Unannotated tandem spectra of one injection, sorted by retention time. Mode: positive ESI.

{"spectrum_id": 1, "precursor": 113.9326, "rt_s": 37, "mz": [113.936, 90.918, 100.915, 97.035, 108.929], "rel_int": [100, 30, 15, 6, 5]}

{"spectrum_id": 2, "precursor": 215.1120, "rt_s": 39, "mz": [215.112, 174.094, 124.061, 156.068, 195.055, 201.114, 184.891, 172.076, 173.083, 175.083, 196.908, 133.051, 180.900], "rel_int": [100, 11, 6, 6, 5, 5, 5, 4, 4, 4, 4, 4, 4]}

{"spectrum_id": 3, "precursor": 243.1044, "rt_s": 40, "mz": [243.107, 215.114, 115.931, 216.095, 133.078, 183.927, 84.926, 224.877, 222.045, 142.980, 181.005, 207.042, 200.905, 239.974], "rel_int": [100, 13, 8, 7, 7, 7, 6, 6, 5, 5, 5, 5, 5, 5]}

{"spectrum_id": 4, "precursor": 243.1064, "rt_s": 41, "mz": [243.109, 215.112, 216.096, 148.066, 206.011, 205.939, 220.025, 140.043, 197.172, 158.897, 193.018, 202.910, 215.895, 233.839], "rel_int": [100, 28, 14, 9, 7, 7, 6, 6, 5, 5, 5, 5, 5, 5]}

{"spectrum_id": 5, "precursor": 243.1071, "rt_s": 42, "mz": [243.108, 215.114, 198.083, 148.003, 219.004, 176.877, 95.059, 84.926, 107.032, 139.983, 185.027, 179.089, 173.080, 174.068], "rel_int": [100, 18, 8, 7, 7, 7, 7, 6, 6, 6, 6, 5, 5, 5]}

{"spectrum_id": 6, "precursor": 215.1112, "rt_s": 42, "mz": [215.113, 125.960, 197.111, 131.907, 168.969, 170.931, 84.929, 173.953, 119.007, 157.068, 168.853, 149.915, 186.940, 213.162], "rel_int": [100, 16, 13, 9, 7, 7, 7, 7, 7, 6, 6, 5, 5, 5]}

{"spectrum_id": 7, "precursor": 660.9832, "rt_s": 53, "mz": [593.813, 265.069, 524.735, 537.747, 538.003, 425.195, 609.847, 655.196, 532.122, 535.278, 536.784, 588.666, 393.961, 421.008], "rel_int": [100, 98, 93, 91, 91, 86, 82, 82, 75, 75, 75, 75, 73, 73]}

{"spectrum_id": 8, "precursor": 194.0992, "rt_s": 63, "mz": [194.098, 164.962, 152.931, 162.039, 173.001, 135.018, 167.002, 174.973, 171.939, 134.923, 109.932, 84.928, 176.989, 126.942], "rel_int": [100, 20, 14, 14, 14, 13, 13, 13, 11, 11, 10, 10, 10, 9]}

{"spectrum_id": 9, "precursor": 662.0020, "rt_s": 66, "mz": [659.989, 622.035, 591.838, 462.108, 267.931, 506.889, 581.763, 198.987, 227.908, 578.510, 172.942, 514.804, 550.494, 636.789], "rel_int": [100, 20, 12, 10, 8, 8, 8, 7, 7, 7, 7, 7, 7, 7]}

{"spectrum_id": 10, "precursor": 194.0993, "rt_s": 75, "mz": [194.099, 135.019, 176.987, 171.926, 145.933, 135.943, 164.962, 130.974, 177.940, 169.953, 172.057, 116.906, 138.984, 155.952], "rel_int": [100, 17, 12, 10, 7, 7, 6, 6, 6, 6, 6, 5, 5, 5]}

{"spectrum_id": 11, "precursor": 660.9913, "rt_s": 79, "mz": [622.011, 660.988, 589.782, 115.012, 432.805, 598.926, 558.432, 360.068, 510.780, 581.327, 113.032, 562.749, 363.257, 227.906], "rel_int": [100, 100, 87, 73, 70, 69, 56, 55, 51, 51, 48, 48, 46, 45]}

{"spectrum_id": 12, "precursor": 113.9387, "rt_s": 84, "mz": [113.936, 90.917, 94.994], "rel_int": [100, 20, 7]}

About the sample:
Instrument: maXis
Run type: blank
Study: 20200205 FecalKit LCMS Evaluation
